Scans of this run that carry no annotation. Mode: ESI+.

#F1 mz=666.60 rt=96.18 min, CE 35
{"peakList": [[190.78, 6], [225.17, 7], [287.21, 7], [307.42, 8], [311.28, 44], [312.39, 13], [313.10, 18], [323.13, 10], [356.58, 7], [373.28, 6], [377.92, 11], [381.33, 8], [383.13, 16], [394.90, 14], [396.80, 10], [398.09, 6], [400.87, 9], [404.38, 7], [456.83, 11], [464.28, 8], [465.08, 6], [481.08, 6], [509.34, 6], [546.66, 9], [579.56, 6], [597.01, 14], [607.45, 8], [608.30, 13], [611.05, 8], [618.22, 7], [623.72, 13], [631.50, 9], [636.40, 7], [639.43, 17], [649.33, 100], [650.29, 18]]}

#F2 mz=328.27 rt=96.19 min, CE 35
{"peakList": [[128.92, 4], [214.13, 5], [228.18, 4], [250.17, 8], [282.18, 9], [292.18, 4], [297.14, 4], [310.18, 100], [328.08, 3]]}

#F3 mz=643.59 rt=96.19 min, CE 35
{"peakList": [[265.06, 8], [283.10, 5], [308.32, 8], [309.50, 8], [315.19, 3], [327.31, 6], [329.27, 7], [335.40, 61], [336.39, 100], [337.43, 17], [362.46, 4], [372.48, 9], [391.20, 8], [411.26, 4], [431.00, 3], [458.95, 10], [469.02, 4], [476.98, 3], [517.40, 3], [518.75, 4], [523.22, 6], [559.64, 3], [563.30, 5], [573.71, 5], [582.95, 4], [585.91, 4], [588.14, 5], [595.45, 5], [599.48, 4], [608.05, 8], [609.43, 8], [611.41, 3], [616.75, 4], [626.51, 48], [627.43, 8]]}

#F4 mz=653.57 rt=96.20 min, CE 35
{"peakList": [[190.94, 3], [201.10, 7], [215.00, 3], [265.18, 6], [383.20, 13], [387.15, 5], [389.36, 5], [401.19, 8], [403.41, 5], [439.14, 7], [443.30, 3], [471.12, 4], [599.56, 5], [611.48, 5], [617.87, 5], [635.48, 100], [636.59, 6]]}

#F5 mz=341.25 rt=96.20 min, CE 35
{"peakList": [[120.95, 4], [134.98, 4], [143.02, 3], [172.99, 4], [187.07, 4], [211.06, 3], [247.18, 6], [305.28, 5], [323.27, 100], [325.01, 3]]}

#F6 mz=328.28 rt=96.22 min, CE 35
{"peakList": [[96.95, 3], [128.90, 4], [214.13, 4], [228.07, 6], [250.23, 7], [282.16, 8], [292.21, 4], [296.97, 3], [310.25, 100]]}

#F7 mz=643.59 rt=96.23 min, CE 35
{"peakList": [[223.28, 6], [225.17, 7], [258.10, 7], [259.33, 7], [280.94, 10], [294.28, 10], [307.14, 16], [319.39, 12], [327.27, 14], [335.41, 100], [336.51, 98], [337.44, 62], [338.48, 9], [352.98, 9], [376.87, 12], [385.39, 10], [396.89, 7], [412.49, 11], [415.29, 11], [433.25, 8], [437.79, 8], [441.35, 8], [459.25, 21], [464.51, 11], [534.51, 11], [571.70, 10], [577.07, 17], [581.22, 24], [588.31, 7], [595.04, 27], [598.66, 19], [599.54, 13], [602.70, 11], [608.17, 7], [626.63, 27], [627.44, 20]]}

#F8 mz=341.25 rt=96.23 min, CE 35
{"peakList": [[120.98, 4], [135.06, 3], [142.90, 5], [247.25, 5], [305.20, 5], [323.28, 100]]}

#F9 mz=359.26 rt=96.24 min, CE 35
{"peakList": [[132.91, 4], [247.24, 4], [251.22, 36], [265.25, 17], [315.30, 4], [330.43, 4], [340.70, 4], [341.32, 100]]}

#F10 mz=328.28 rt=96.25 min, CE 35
{"peakList": [[129.94, 4], [144.01, 3], [214.12, 4], [228.13, 4], [249.19, 3], [250.17, 6], [282.24, 11], [310.20, 100]]}

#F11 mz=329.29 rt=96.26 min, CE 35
{"peakList": [[96.81, 4], [130.88, 4], [215.12, 4], [228.94, 5], [249.24, 4], [252.94, 3], [283.22, 6], [293.06, 4], [297.18, 5], [311.23, 100]]}

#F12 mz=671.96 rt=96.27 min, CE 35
{"peakList": [[221.15, 4], [250.18, 6], [265.25, 14], [272.41, 4], [283.12, 7], [335.45, 5], [349.69, 5], [365.40, 4], [370.98, 6], [393.26, 5], [405.23, 5], [423.15, 6], [448.31, 4], [464.62, 4], [471.27, 5], [472.64, 4], [473.49, 5], [481.25, 5], [498.51, 5], [500.93, 3], [503.25, 8], [529.73, 3], [544.56, 5], [567.35, 4], [586.45, 4], [597.38, 3], [601.28, 9], [609.95, 4], [612.05, 5], [622.08, 4], [625.62, 26], [628.12, 6], [639.26, 4], [653.50, 100], [654.70, 20], [655.32, 4]]}

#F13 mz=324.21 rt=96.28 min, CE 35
{"peakList": [[212.11, 3], [268.14, 100], [306.21, 3]]}

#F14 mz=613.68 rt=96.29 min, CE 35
{"peakList": [[237.06, 5], [287.40, 5], [305.37, 12], [306.22, 31], [307.20, 100], [308.39, 17], [309.26, 8], [327.23, 5], [333.69, 4], [350.14, 4], [363.28, 5], [383.99, 5], [387.04, 5], [403.19, 5], [420.13, 4], [425.49, 8], [468.39, 6], [469.57, 5], [473.24, 16], [479.23, 6], [490.68, 7], [517.63, 13], [525.43, 4], [528.52, 4], [532.19, 6], [537.05, 7], [543.53, 5], [549.36, 6], [564.28, 4], [567.72, 10], [572.24, 25], [577.66, 13], [581.55, 9], [585.43, 5], [595.32, 83], [596.56, 13]]}

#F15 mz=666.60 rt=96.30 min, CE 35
{"peakList": [[199.29, 19], [282.44, 13], [283.51, 13], [311.28, 35], [312.42, 16], [336.23, 29], [337.21, 11], [370.56, 12], [381.27, 15], [389.40, 21], [399.21, 13], [400.61, 11], [415.17, 16], [423.43, 12], [430.26, 12], [435.36, 11], [436.21, 15], [446.41, 16], [452.37, 28], [484.54, 20], [496.52, 12], [526.58, 20], [569.09, 10], [572.65, 19], [587.36, 24], [599.38, 11], [601.35, 29], [605.23, 10], [609.16, 11], [619.58, 12], [623.00, 35], [627.32, 10], [637.23, 16], [638.54, 10], [650.51, 100], [651.38, 25]]}

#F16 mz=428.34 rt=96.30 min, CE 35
{"peakList": [[129.13, 8], [130.95, 7], [139.02, 7], [156.84, 5], [158.84, 7], [170.99, 5], [185.00, 7], [185.98, 11], [204.51, 5], [206.70, 7], [248.30, 5], [253.12, 6], [296.24, 9], [309.44, 10], [315.86, 6], [323.00, 6], [324.10, 8], [325.14, 9], [336.51, 7], [337.28, 5], [340.92, 10], [360.81, 10], [364.85, 6], [379.23, 21], [380.24, 8], [382.14, 31], [382.99, 12], [385.56, 5], [387.11, 33], [392.52, 27], [397.22, 38], [400.41, 6], [404.92, 6], [410.14, 100], [411.06, 45], [417.92, 9]]}

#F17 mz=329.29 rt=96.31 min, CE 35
{"peakList": [[96.95, 3], [173.11, 4], [199.15, 4], [201.12, 5], [214.99, 3], [229.18, 7], [250.40, 3], [251.20, 3], [252.86, 4], [283.25, 6], [293.16, 4], [297.33, 7], [311.19, 100]]}

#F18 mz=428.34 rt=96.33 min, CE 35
{"peakList": [[170.89, 8], [186.20, 8], [190.86, 7], [197.04, 6], [216.21, 8], [239.07, 7], [246.05, 8], [255.16, 9], [282.36, 9], [299.66, 8], [315.20, 16], [316.36, 7], [324.64, 7], [333.08, 12], [337.38, 11], [339.57, 13], [340.96, 14], [354.20, 10], [355.37, 9], [358.61, 8], [364.62, 14], [368.48, 7], [379.20, 14], [382.24, 17], [383.15, 19], [386.72, 15], [387.50, 34], [392.21, 7], [396.28, 6], [397.16, 60], [404.37, 12], [405.05, 10], [409.48, 10], [410.24, 100], [411.31, 9], [412.14, 8]]}

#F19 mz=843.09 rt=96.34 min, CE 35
{"peakList": [[279.00, 20], [283.29, 15], [286.99, 21], [407.31, 20], [462.20, 34], [467.20, 16], [471.25, 22], [510.58, 38], [511.63, 31], [522.27, 17], [559.35, 31], [573.94, 31], [577.59, 21], [600.72, 21], [636.91, 31], [648.04, 39], [661.48, 50], [671.41, 48], [672.87, 15], [681.02, 20], [701.45, 22], [706.85, 51], [711.53, 18], [715.14, 100], [716.33, 17], [731.38, 27], [739.39, 50], [764.93, 24], [767.66, 22], [785.93, 20], [796.32, 56], [798.38, 85], [806.33, 91], [807.08, 16], [823.96, 25], [825.76, 16]]}

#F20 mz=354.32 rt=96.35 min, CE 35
{"peakList": [[295.28, 8], [313.12, 100], [330.47, 7], [331.13, 33], [336.16, 35], [337.25, 7]]}

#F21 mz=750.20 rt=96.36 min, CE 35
{"peakList": [[225.28, 9], [257.19, 8], [335.04, 15], [337.50, 20], [363.11, 8], [367.21, 21], [383.14, 8], [385.09, 21], [402.96, 9], [429.24, 16], [431.57, 8], [434.24, 10], [465.48, 13], [475.53, 11], [482.24, 8], [508.03, 13], [561.47, 8], [577.54, 10], [593.14, 18], [607.62, 7], [635.81, 17], [646.09, 16], [649.73, 16], [657.71, 19], [658.81, 12], [662.38, 13], [691.39, 24], [694.32, 20], [700.97, 15], [704.14, 26], [713.63, 45], [717.67, 21], [719.39, 17], [731.39, 100], [732.59, 30], [740.58, 8]]}

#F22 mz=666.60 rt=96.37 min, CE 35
{"peakList": [[203.02, 21], [211.22, 13], [226.09, 12], [238.86, 13], [283.59, 18], [311.38, 66], [312.38, 11], [333.46, 11], [352.24, 12], [357.11, 13], [361.61, 16], [390.23, 13], [399.11, 30], [418.82, 12], [445.62, 23], [450.42, 14], [536.07, 13], [556.15, 14], [565.81, 14], [582.97, 12], [587.92, 14], [591.31, 19], [593.05, 15], [604.03, 27], [605.37, 15], [606.80, 29], [619.40, 79], [622.46, 46], [623.25, 61], [628.62, 17], [632.94, 39], [638.12, 24], [649.16, 18], [650.39, 100], [651.27, 39], [659.05, 14]]}

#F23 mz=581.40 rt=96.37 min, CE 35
{"peakList": [[232.14, 11], [239.14, 8], [255.68, 6], [271.24, 5], [283.19, 5], [297.52, 5], [307.21, 5], [327.31, 10], [329.20, 5], [353.20, 8], [363.41, 6], [377.52, 6], [423.56, 8], [433.05, 8], [435.31, 10], [457.67, 12], [461.30, 5], [477.17, 7], [492.20, 5], [497.19, 10], [500.95, 6], [507.21, 7], [509.29, 7], [513.49, 8], [519.60, 5], [531.60, 6], [534.97, 9], [535.92, 11], [541.66, 5], [545.79, 7], [549.28, 26], [550.55, 16], [562.56, 27], [563.37, 100], [564.38, 9], [581.42, 10]]}

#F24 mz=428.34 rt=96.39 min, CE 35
{"peakList": [[156.91, 7], [165.05, 8], [175.97, 7], [191.22, 7], [227.38, 15], [230.17, 13], [262.57, 18], [263.56, 9], [271.27, 26], [282.42, 17], [293.36, 11], [294.09, 8], [302.01, 7], [308.96, 25], [315.11, 34], [316.16, 27], [316.81, 6], [336.39, 26], [341.04, 17], [354.31, 12], [361.31, 8], [368.27, 7], [372.48, 7], [379.08, 25], [381.06, 6], [382.20, 24], [383.38, 7], [386.94, 11], [387.78, 6], [390.72, 10], [396.12, 9], [397.10, 21], [404.75, 14], [410.29, 100], [411.21, 23], [412.22, 9]]}

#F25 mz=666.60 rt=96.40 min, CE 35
{"peakList": [[205.02, 8], [233.00, 10], [256.20, 9], [281.29, 11], [289.16, 16], [295.33, 9], [309.53, 19], [311.20, 71], [348.87, 9], [363.39, 22], [396.28, 10], [410.29, 14], [444.65, 17], [458.50, 15], [463.58, 9], [465.40, 9], [521.28, 8], [526.34, 10], [532.90, 12], [580.37, 8], [591.95, 10], [596.06, 9], [599.09, 16], [608.32, 8], [610.41, 15], [617.46, 24], [620.17, 30], [625.44, 42], [631.03, 10], [632.48, 9], [635.35, 38], [638.22, 9], [642.94, 11], [648.33, 100], [649.11, 13], [658.32, 12]]}

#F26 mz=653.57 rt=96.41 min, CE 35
{"peakList": [[258.09, 3], [266.33, 5], [299.40, 4], [324.02, 4], [335.49, 4], [342.09, 3], [343.45, 3], [349.30, 5], [369.27, 4], [370.28, 5], [383.19, 12], [384.21, 8], [388.03, 4], [389.27, 13], [400.59, 4], [401.33, 4], [403.24, 7], [404.29, 9], [444.41, 5], [467.55, 3], [494.44, 4], [531.65, 4], [577.35, 5], [582.33, 4], [587.10, 6], [600.66, 3], [601.55, 5], [605.48, 11], [607.88, 4], [612.79, 5], [618.04, 9], [619.00, 6], [626.60, 4], [636.41, 100], [637.34, 8], [653.92, 5]]}

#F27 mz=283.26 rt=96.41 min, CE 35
{"peakList": [[80.90, 4], [92.90, 6], [94.79, 14], [96.95, 9], [100.90, 6], [107.03, 6], [108.99, 19], [115.06, 6], [120.91, 16], [122.88, 9], [124.94, 4], [127.12, 3], [132.89, 7], [134.99, 20], [137.00, 4], [149.05, 17], [151.10, 7], [155.00, 4], [163.08, 11], [165.02, 8], [176.91, 17], [183.11, 5], [191.11, 6], [195.14, 6], [199.14, 6], [223.30, 4], [225.02, 7], [237.11, 7], [239.33, 5], [241.01, 9], [247.26, 50], [248.28, 22], [255.17, 5], [265.11, 100], [266.15, 34], [267.07, 8]]}

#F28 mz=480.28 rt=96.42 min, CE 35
{"peakList": [[141.08, 18], [155.21, 21], [156.82, 51], [170.76, 15], [183.06, 12], [207.41, 13], [212.05, 13], [226.59, 15], [235.12, 32], [242.03, 45], [245.15, 20], [246.62, 11], [253.85, 13], [274.21, 18], [284.50, 26], [291.28, 15], [315.20, 21], [333.01, 15], [335.04, 14], [339.71, 32], [352.17, 20], [363.34, 20], [366.07, 11], [370.66, 24], [415.64, 17], [421.23, 20], [422.40, 11], [434.50, 22], [436.49, 18], [439.19, 23], [443.10, 20], [444.65, 20], [445.33, 20], [461.56, 100], [462.34, 93], [463.46, 47]]}

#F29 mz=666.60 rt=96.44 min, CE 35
{"peakList": [[206.15, 6], [217.22, 7], [251.30, 5], [281.15, 8], [296.32, 20], [307.91, 8], [309.59, 8], [311.30, 38], [313.31, 5], [336.46, 5], [355.60, 12], [379.45, 5], [402.40, 7], [433.48, 5], [439.40, 9], [449.38, 7], [493.18, 5], [502.69, 10], [508.07, 8], [529.57, 5], [569.88, 19], [592.27, 6], [592.95, 7], [595.01, 8], [599.63, 19], [606.55, 6], [608.14, 14], [616.04, 17], [617.49, 15], [620.75, 5], [630.29, 24], [635.42, 7], [638.39, 7], [648.28, 100], [649.46, 30], [651.31, 5]]}

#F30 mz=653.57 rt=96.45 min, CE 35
{"peakList": [[201.03, 4], [202.18, 9], [239.26, 6], [265.19, 8], [316.20, 5], [319.40, 4], [327.08, 4], [342.18, 6], [357.99, 7], [370.65, 6], [372.42, 6], [383.30, 20], [384.23, 22], [385.34, 4], [386.28, 5], [389.21, 5], [390.08, 4], [402.45, 4], [403.45, 4], [404.28, 14], [418.99, 6], [439.22, 5], [443.45, 7], [473.19, 4], [540.17, 4], [587.52, 10], [600.50, 4], [601.42, 9], [605.46, 9], [611.08, 5], [612.85, 9], [619.30, 5], [623.02, 7], [635.83, 26], [636.59, 100], [637.53, 7]]}

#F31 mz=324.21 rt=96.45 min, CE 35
{"peakList": [[212.06, 4], [268.09, 100], [306.29, 3]]}

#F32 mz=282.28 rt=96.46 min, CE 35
{"peakList": [[80.93, 10], [94.92, 25], [96.96, 7], [100.92, 5], [106.85, 6], [109.03, 23], [110.71, 6], [114.97, 5], [121.01, 13], [122.93, 4], [124.85, 8], [128.81, 4], [132.93, 9], [134.92, 32], [149.01, 19], [150.97, 7], [156.89, 6], [163.11, 11], [164.23, 10], [165.21, 11], [177.10, 11], [191.19, 6], [195.07, 4], [199.21, 6], [213.02, 15], [223.25, 4], [225.10, 11], [229.24, 4], [237.21, 8], [239.20, 11], [241.23, 11], [247.19, 56], [248.25, 29], [265.14, 100], [266.15, 48], [267.07, 11]]}

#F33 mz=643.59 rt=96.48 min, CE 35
{"peakList": [[335.34, 100], [336.37, 35], [337.29, 5], [371.81, 3], [476.62, 4], [625.20, 4], [625.83, 5]]}

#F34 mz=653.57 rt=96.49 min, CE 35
{"peakList": [[214.93, 7], [219.18, 4], [246.79, 6], [285.22, 4], [320.21, 4], [328.39, 4], [330.37, 5], [355.07, 6], [356.36, 8], [369.37, 12], [371.26, 5], [373.43, 7], [383.26, 32], [384.27, 16], [386.36, 5], [388.22, 4], [390.23, 7], [402.27, 11], [403.63, 8], [406.99, 4], [418.57, 4], [432.36, 6], [443.40, 5], [444.52, 5], [458.37, 5], [471.22, 6], [555.47, 5], [569.50, 4], [583.39, 9], [587.28, 12], [594.57, 5], [600.41, 16], [607.84, 4], [612.90, 4], [622.83, 9], [636.48, 100]]}

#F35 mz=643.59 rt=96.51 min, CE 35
{"peakList": [[223.14, 3], [335.38, 100], [336.36, 50], [337.41, 7], [368.45, 3], [371.28, 3], [377.09, 7], [536.36, 5], [548.40, 3], [549.45, 4], [625.29, 9], [626.41, 3], [643.66, 7]]}

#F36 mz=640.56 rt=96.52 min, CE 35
{"peakList": [[219.92, 4], [223.92, 6], [237.71, 7], [247.20, 4], [250.19, 7], [283.16, 10], [290.99, 7], [306.12, 15], [308.25, 7], [318.89, 7], [321.39, 6], [333.32, 54], [335.44, 68], [370.24, 7], [371.29, 19], [372.18, 5], [387.14, 17], [388.16, 14], [389.33, 34], [390.33, 64], [404.87, 6], [407.21, 39], [408.10, 17], [536.65, 6], [555.34, 10], [572.82, 10], [586.40, 9], [591.10, 28], [594.41, 9], [597.59, 6], [604.34, 9], [605.18, 5], [612.18, 31], [621.33, 19], [622.47, 100], [623.35, 8]]}

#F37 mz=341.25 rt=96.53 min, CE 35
{"peakList": [[108.96, 5], [249.24, 4], [301.60, 3], [307.32, 4], [325.27, 100]]}

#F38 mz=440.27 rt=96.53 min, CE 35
{"peakList": [[155.16, 6], [209.14, 4], [214.36, 9], [246.15, 4], [249.04, 4], [252.26, 10], [268.05, 13], [276.92, 4], [300.05, 11], [302.04, 12], [315.48, 13], [321.19, 5], [327.15, 7], [335.00, 7], [339.99, 4], [342.04, 6], [356.30, 14], [365.71, 47], [366.77, 21], [374.72, 4], [377.07, 8], [382.31, 11], [383.32, 11], [391.43, 9], [393.26, 6], [394.42, 18], [396.78, 9], [397.68, 15], [398.97, 36], [404.34, 11], [410.75, 16], [412.67, 8], [422.36, 100], [423.19, 9], [424.98, 14], [440.12, 6]]}

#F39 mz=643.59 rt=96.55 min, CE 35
{"peakList": [[308.47, 4], [335.40, 100], [336.39, 28], [337.42, 3], [494.20, 3], [503.35, 3], [597.63, 4], [607.48, 3], [625.40, 14], [626.25, 5]]}

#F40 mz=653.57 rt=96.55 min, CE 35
{"peakList": [[265.29, 4], [323.36, 5], [333.22, 5], [350.92, 3], [355.24, 4], [369.32, 5], [383.28, 19], [387.14, 5], [389.24, 8], [401.17, 10], [403.42, 5], [433.32, 4], [577.57, 3], [607.21, 4], [618.15, 3], [635.51, 100]]}

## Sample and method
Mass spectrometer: LTQ-FT (Thermo Fisher Scientific)
This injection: blank injection
Title: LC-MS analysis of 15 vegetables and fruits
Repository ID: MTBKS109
